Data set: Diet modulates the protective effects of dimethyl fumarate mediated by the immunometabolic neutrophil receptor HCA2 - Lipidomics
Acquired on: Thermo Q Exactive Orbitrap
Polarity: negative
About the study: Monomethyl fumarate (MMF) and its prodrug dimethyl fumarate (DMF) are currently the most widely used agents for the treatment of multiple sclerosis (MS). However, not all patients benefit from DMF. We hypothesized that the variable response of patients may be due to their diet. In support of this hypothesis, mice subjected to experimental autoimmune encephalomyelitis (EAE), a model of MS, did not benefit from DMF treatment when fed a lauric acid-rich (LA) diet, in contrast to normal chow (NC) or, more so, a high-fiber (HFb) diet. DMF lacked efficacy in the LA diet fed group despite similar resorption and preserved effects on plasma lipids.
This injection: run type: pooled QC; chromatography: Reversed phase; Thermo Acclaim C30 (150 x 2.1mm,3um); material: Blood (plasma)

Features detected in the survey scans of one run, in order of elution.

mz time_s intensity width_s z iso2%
1075.654 894 2.4e5 17 1 20
1119.596 894 2.3e5 17 1 56
1402.577 894 2.2e5 21 1 -
1279.616 894 2.0e5 20 1 -
1078.626 894 2.0e5 15 1 29
1187.585 894 1.9e5 21 1 52
527.447 894 1.9e5 13 1 -
840.658 894 1.8e5 10 - -
942.654 894 1.6e5 15 1 -
1347.603 894 1.5e5 19 - -
1415.592 894 1.3e5 23 1 -
1466.906 894 1.2e5 11 1 -
2214.243 894 1.2e5 14 1 69
1374.754 894 9.7e4 11 - -
987.633 894 9.0e4 14 - -
1055.621 894 8.9e4 17 - -
1037.678 894 8.9e4 12 1 -
2282.223 894 8.0e4 14 1 76
2068.241 894 6.7e4 15 1 -
857.565 894 6.4e4 17 - -
2160.260 894 6.3e4 14 - -
1932.269 894 6.2e4 15 1 -
1077.610 894 6.1e4 15 - -
1395.555 894 5.1e4 15 - -
2088.234 894 5.0e4 13 - -
1221.582 894 4.7e4 12 - -
1412.538 894 4.5e4 26 - -
933.922 894 4.3e4 9 - -
664.590 896 1.7e5 11 1 -
806.610 896 1.0e5 9 1 -
1207.569 896 9.3e4 17 1 -
1324.560 896 8.4e4 32 - -
1241.637 896 6.9e4 14 1 -
1283.592 896 5.8e4 24 - -
864.613 898 1.3e5 28 - -
1554.539 898 3.9e4 7 - -
840.614 899 9.5e4 14 1 -
800.619 899 7.3e4 24 1 -
1064.602 899 6.5e4 25 - -
1418.562 899 5.6e4 35 - -
655.564 899 5.4e4 8 - -
1473.541 899 4.0e4 12 - -
670.600 899 3.6e4 8 - -
1552.569 899 3.6e4 7 - -
928.628 901 1.6e5 27 1 22
638.574 901 1.5e5 12 1 -
628.545 901 4.2e4 8 - -
624.594 901 4.1e4 12 - -
1917.289 901 4.0e4 7 - -
902.612 903 1.4e5 17 1 -
592.568 903 1.1e5 10 1 -
1279.826 903 1.1e5 10 1 -
1025.592 903 9.5e4 30 1 49
996.615 903 9.2e4 27 1 -
970.599 903 8.6e4 17 1 -
1038.587 903 7.4e4 17 1 -
886.656 903 6.9e4 23 - -
1780.310 903 5.7e4 10 1 61
1106.572 903 5.5e4 20 1 -
1712.325 903 5.3e4 13 1 -
1528.526 903 4.1e4 20 1 -
1174.559 903 4.0e4 15 - -
1433.518 903 3.9e4 16 - -
2052.258 903 3.9e4 9 1 -
1984.265 903 3.7e4 9 1 106
754.577 905 2.3e5 10 1 16
957.608 905 9.6e4 18 1 35
1093.581 905 9.0e4 30 1 54
1185.616 905 8.7e4 17 1 -
1117.628 905 7.1e4 17 1 -
1392.550 905 7.1e4 29 - -
1389.577 905 7.0e4 13 1 -
981.655 905 6.8e4 12 1 -
1229.556 905 6.7e4 18 1 46
865.614 905 6.6e4 19 1 -
863.688 905 6.5e4 14 1 -
977.592 905 5.0e4 16 - -
1065.607 905 4.4e4 23 - -
1754.290 905 4.2e4 11 - -
831.744 905 4.2e4 12 - -
1200.576 905 4.0e4 23 - -
769.624 905 3.4e4 9 - -
1644.339 905 3.4e4 10 1 -
1596.510 905 3.4e4 20 - -
1307.572 906 2.3e5 17 1 28
830.674 906 2.1e5 11 - -
1375.560 906 1.9e5 18 1 -
876.682 906 1.3e5 11 1 -
1511.537 906 1.1e5 17 1 -
821.633 906 8.3e4 17 1 40
1253.602 906 8.2e4 15 1 -
1049.641 906 7.9e4 14 - -
889.621 906 7.8e4 21 - -
774.603 906 7.5e4 20 1 -
1457.564 906 6.9e4 15 1 -
1297.543 906 6.4e4 17 1 52
1579.526 906 6.2e4 18 1 -
944.667 906 5.8e4 8 - -
822.565 906 5.5e4 9 - -
1959.260 906 4.7e4 9 - -
1045.578 906 4.5e4 15 - -
1181.554 906 4.2e4 15 - -
1188.517 906 4.0e4 9 1 -
1113.565 906 3.9e4 16 1 -
1569.489 906 3.6e4 12 - -
1618.323 906 3.5e4 9 - -
805.582 906 3.3e4 21 - -
1239.585 908 3.1e5 17 1 20
848.581 908 2.0e5 12 1 -
1443.549 908 1.5e5 16 1 27
916.569 908 1.2e5 12 1 -
984.556 908 1.1e5 11 1 -
1052.544 908 8.7e4 9 1 -
913.668 908 7.7e4 12 1 -
1161.568 908 7.5e4 28 1 47
1321.590 908 7.4e4 17 1 -
1365.531 908 5.8e4 13 1 58
1120.530 908 5.2e4 9 1 -
1647.514 908 5.1e4 20 1 -
1525.552 908 5.0e4 15 1 -
1593.538 908 4.5e4 15 - -
1823.284 908 3.8e4 11 - -
1249.540 908 3.4e4 13 - -
892.457 908 3.4e4 63 - -
960.444 908 3.2e4 60 - -
838.598 910 5.0e4 10 - -
690.606 912 3.6e5 11 1 12
644.600 912 2.5e5 11 1 17
898.701 912 2.0e5 11 1 -
1102.853 912 1.3e5 10 1 28
707.596 912 1.3e5 10 1 -
680.577 912 1.1e5 11 1 -
680.621 912 1.1e5 13 1 -
868.690 912 1.1e5 11 1 -
832.610 912 1.0e5 50 - -
883.694 912 6.8e4 19 1 -
726.627 912 6.4e4 11 1 -
1126.625 912 6.2e4 8 1 -
980.623 912 5.5e4 11 - -
936.617 912 5.4e4 8 - -
908.597 912 5.1e4 16 - -
931.703 912 4.4e4 8 - -
938.610 912 4.3e4 8 - -
1048.609 912 3.6e4 14 - -
1201.585 912 3.3e4 29 - -
990.650 914 2.9e5 11 1 23
936.676 914 1.2e5 13 1 -
1058.638 914 1.0e5 11 1 -
1132.589 914 6.7e4 23 1 -
1397.347 914 5.6e4 7 1 -
772.588 914 4.1e4 22 - -
654.606 914 3.9e4 14 - -
1396.352 914 3.4e4 9 - -
913.635 914 3.2e4 7 1 -
691.569 916 1.1e5 9 1 -
1239.832 916 5.4e4 10 1 45
803.566 916 3.6e4 72 - -
1004.665 916 3.3e4 11 - -
888.617 918 4.0e4 11 - -
512.801 922 2.0e5 13 - -
498.786 922 2.0e5 10 - -
1496.923 922 6.9e4 13 1 32
658.396 922 5.4e4 7 - -
824.582 924 9.1e4 12 1 -
804.595 924 7.8e4 11 1 -
892.569 924 5.8e4 12 1 -
1028.548 924 3.7e4 10 - -
964.635 926 1.5e5 11 1 -
872.689 926 1.1e5 8 1 -
664.591 926 7.2e4 10 1 -
1032.622 926 6.6e4 8 1 -
1076.839 926 6.5e4 8 1 32
618.585 926 6.5e4 8 1 -
842.676 926 6.4e4 10 1 -
1484.921 926 4.9e4 12 1 44
960.557 926 4.3e4 10 1 -
946.556 926 3.5e4 8 - -
1100.610 926 3.4e4 8 1 -
944.561 926 3.1e4 12 1 -
814.680 927 1.5e5 11 1 16
910.658 927 1.1e5 18 1 -
890.631 927 8.2e4 18 1 -
765.606 927 5.2e4 10 1 -
978.648 927 3.4e4 16 1 -
1028.433 927 3.2e4 48 1 -
866.631 929 1.8e5 13 1 -
850.657 929 4.9e4 8 1 57
934.619 929 4.5e4 18 1 -
912.672 931 7.3e4 24 - -
841.617 931 3.8e4 18 - -
1061.641 932 2.7e5 18 - -
1129.628 932 1.9e5 18 - -
1197.615 932 1.4e5 18 - -
1265.602 932 1.3e5 18 - -
995.663 932 1.1e5 16 1 -
1333.589 932 9.7e4 18 - -
1401.577 932 7.8e4 17 1 -
1469.565 932 5.6e4 19 - -
1199.627 932 5.4e4 18 - -
1537.553 932 4.7e4 20 1 61
